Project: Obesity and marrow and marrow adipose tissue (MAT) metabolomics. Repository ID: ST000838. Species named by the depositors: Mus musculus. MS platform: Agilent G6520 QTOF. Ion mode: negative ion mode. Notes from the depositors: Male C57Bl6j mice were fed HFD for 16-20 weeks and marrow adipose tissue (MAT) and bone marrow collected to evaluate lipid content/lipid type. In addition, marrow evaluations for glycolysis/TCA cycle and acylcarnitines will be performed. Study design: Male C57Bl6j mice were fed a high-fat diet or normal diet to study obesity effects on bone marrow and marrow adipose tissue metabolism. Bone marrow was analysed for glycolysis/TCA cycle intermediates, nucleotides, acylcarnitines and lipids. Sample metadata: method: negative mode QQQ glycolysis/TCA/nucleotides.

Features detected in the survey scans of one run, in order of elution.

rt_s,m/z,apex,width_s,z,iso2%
178,518.119,2.1e3,4,-,-
178,578.144,1.7e3,5,-,-
178,474.068,1.7e3,4,-,-
179,310.840,4.7e3,7,-,-
179,323.192,4.4e3,7,1,-
179,181.072,4.2e3,40,-,-
179,291.192,3.5e3,7,-,-
179,211.026,3.5e3,7,-,-
179,312.838,2.6e3,6,-,-
179,443.216,2.5e3,11,-,-
179,244.971,2.5e3,4,-,-
179,308.841,2.4e3,8,-,-
179,348.116,2.0e3,7,-,-
179,191.009,1.6e3,6,-,-
180,247.172,5.4e3,9,1,-
180,355.208,5.3e3,8,1,51
180,128.072,3.5e3,43,-,-
180,237.078,1.9e3,9,-,-
181,161.041,2.1e3,5,-,-
181,165.092,1.8e3,6,-,-
181,476.277,1.7e3,5,-,-
182,554.330,2.5e3,43,-,-
182,101.025,2.0e3,47,-,-
183,287.026,4.4e3,8,-,-
183,281.142,2.1e3,11,-,-
184,230.015,6.3e3,8,-,-
184,123.046,5.6e3,8,1,-
184,558.333,2.3e3,56,1,-
185,242.999,5.9e3,7,-,-
185,412.290,2.3e3,9,-,-
185,135.047,2.1e3,6,-,-
185,290.063,1.6e3,15,-,-
186,411.188,6.4e3,15,1,-
186,221.155,3.9e3,18,-,-
186,331.203,2.5e3,8,-,-
186,333.214,2.5e3,11,-,-
186,151.062,2.4e3,18,-,-
186,313.237,2.1e3,6,-,-
187,239.167,6.5e3,9,1,-
187,218.999,3.4e3,5,-,-
187,411.291,2.5e3,7,-,-
187,379.091,2.0e3,21,-,-
187,244.070,1.9e3,40,-,-
188,311.163,3.5e3,37,-,-
188,375.217,3.4e3,30,1,-
188,515.310,2.0e3,7,-,-
188,377.231,1.8e3,31,-,-
188,482.301,1.6e3,8,-,-
189,206.997,4.7e3,8,-,-
189,283.032,4.2e3,12,-,-
189,318.074,3.7e3,10,-,-
190,311.222,4.3e3,36,-,-
190,497.126,3.8e3,11,1,36
190,532.303,2.5e3,32,-,-
190,278.918,2.5e3,8,-,-
190,249.153,2.4e3,6,-,-
190,309.177,2.4e3,12,-,-
190,482.296,2.0e3,9,-,-
190,480.302,1.6e3,13,-,-
191,284.098,2.2e3,10,-,-
191,272.232,2.1e3,16,-,-
192,269.227,3.4e3,10,-,-
192,836.544,2.4e3,12,1,-
193,359.225,4.0e3,13,1,-
193,209.121,3.1e3,19,-,-
193,834.531,2.8e3,12,-,-
193,325.190,1.9e3,7,-,-
194,379.096,2.8e3,12,-,-
194,219.140,2.7e3,14,-,-
194,501.304,1.6e3,5,-,-
195,486.308,4.8e3,45,-,-
195,330.060,2.2e3,10,-,-
196,431.318,6.1e3,14,1,-
196,89.025,3.9e3,56,-,-
196,808.518,3.2e3,9,1,-
197,378.103,6.0e3,15,-,-
197,108.046,2.4e3,8,-,-
198,411.202,4.9e3,13,1,-
198,143.037,3.5e3,72,-,-
198,180.103,3.1e3,11,-,-
198,201.151,2.6e3,11,-,-
198,556.322,2.4e3,34,-,-
198,157.038,2.3e3,34,-,-
198,337.241,2.3e3,19,-,-
199,786.533,4.5e3,10,1,-
199,333.208,3.5e3,21,-,-
199,163.071,3.3e3,8,-,-
199,353.235,3.1e3,51,-,-
199,253.143,2.0e3,6,-,-
199,657.285,1.8e3,12,-,-
199,709.242,1.8e3,15,-,-
199,135.009,1.7e3,9,-,-
199,389.199,1.6e3,21,-,-
199,647.325,1.6e3,15,-,-
200,545.209,6.5e3,15,1,-
200,313.239,4.9e3,16,1,-
200,249.150,3.5e3,15,-,-
200,645.308,3.5e3,14,1,-
200,154.024,3.1e3,9,-,-
201,85.030,3.3e3,75,-,-
201,119.036,2.7e3,43,-,-
201,175.111,1.9e3,9,-,-
202,643.295,3.6e3,16,1,-
202,475.326,2.5e3,14,-,-
202,546.210,2.5e3,18,-,-
202,331.061,2.2e3,7,-,-
202,238.971,2.2e3,10,-,-
203,496.277,2.0e3,17,-,-
204,163.074,3.2e3,17,-,-
204,219.041,3.0e3,16,-,-
204,293.013,2.5e3,36,-,-
204,349.204,2.5e3,28,-,-
204,95.015,2.1e3,40,-,-
204,241.213,1.8e3,8,-,-
204,144.066,1.8e3,20,-,-
205,293.077,2.6e3,29,-,-
205,372.119,2.6e3,13,-,-
205,401.181,1.8e3,12,-,-
206,556.330,5.0e3,18,1,-
206,211.136,2.8e3,16,-,-
206,585.340,2.8e3,42,-,-
206,242.016,2.2e3,12,-,-
206,609.365,2.0e3,15,-,-
207,147.084,2.3e3,7,-,-
207,161.047,2.3e3,40,-,-
207,220.122,2.1e3,30,-,-
207,274.045,1.9e3,9,-,-
207,677.254,1.6e3,17,-,-
208,222.097,4.6e3,8,-,-
208,465.286,2.0e3,11,-,-
209,121.103,3.3e3,17,-,-
209,191.108,2.4e3,19,-,-
209,429.203,2.3e3,26,1,-
209,188.142,1.5e3,11,-,-
210,166.093,5.6e3,19,-,-
210,432.316,5.1e3,28,-,-
210,276.004,4.2e3,8,-,-
210,443.283,3.7e3,11,1,-
210,171.008,2.9e3,50,-,-
210,155.107,2.2e3,20,-,-
210,503.315,1.8e3,9,-,-
210,610.365,1.7e3,17,-,-
210,637.316,1.6e3,12,-,-
211,259.121,1.9e3,13,-,-
211,347.258,1.8e3,16,-,-
212,309.122,6.1e3,11,-,-
212,381.158,5.5e3,17,1,-
212,345.147,3.4e3,15,-,-
212,222.100,3.4e3,8,-,-
212,125.020,2.4e3,28,-,-
212,132.048,2.2e3,8,-,-
212,459.299,2.0e3,18,-,-
212,569.273,3.6e3,15,1,-
212,469.109,3.6e3,9,1,-
212,150.056,3.4e3,14,-,-
212,277.212,2.3e3,12,-,-
212,113.097,2.0e3,12,-,-
213,110.977,4.7e3,14,-,-
213,293.098,4.6e3,16,-,-
213,373.111,4.0e3,9,1,-
213,433.300,3.0e3,12,-,-
213,269.962,1.5e3,10,-,-
214,207.013,6.7e3,12,1,-
214,260.025,5.1e3,12,-,-
214,218.999,3.3e3,10,-,-
214,149.045,2.4e3,6,-,-
214,325.184,2.1e3,24,-,-
215,485.313,3.1e3,25,-,-
215,328.113,2.9e3,11,-,-
215,126.905,2.1e3,11,-,-
216,329.234,5.2e3,32,-,-
216,220.119,2.8e3,35,-,-
216,375.213,2.1e3,12,-,-
216,389.270,1.8e3,6,-,-
217,227.999,6.2e3,13,-,-
217,181.993,6.1e3,12,-,-
217,283.031,4.7e3,12,1,-
217,200.130,2.3e3,12,-,-
217,375.290,2.1e3,14,1,-
217,543.300,1.8e3,18,-,-
217,445.192,1.8e3,8,-,-
218,213.137,2.2e3,10,-,-
219,277.159,5.1e3,29,-,-
219,369.228,2.6e3,12,-,-
219,505.336,2.1e3,15,-,-
219,145.090,1.6e3,10,-,-
220,207.071,6.9e3,75,-,-
220,243.173,4.6e3,24,1,-
220,181.080,2.0e3,16,-,-
220,361.010,1.8e3,44,-,-
220,144.063,1.6e3,46,-,-
221,463.233,2.4e3,4,-,-
221,421.213,1.8e3,18,-,-
221,464.975,1.6e3,12,-,-
222,503.322,3.8e3,24,-,-
223,190.052,2.6e3,30,-,-
223,155.003,1.6e3,14,-,-
223,361.098,1.5e3,17,-,-
224,232.029,5.0e3,15,-,-
224,367.211,4.9e3,16,1,-
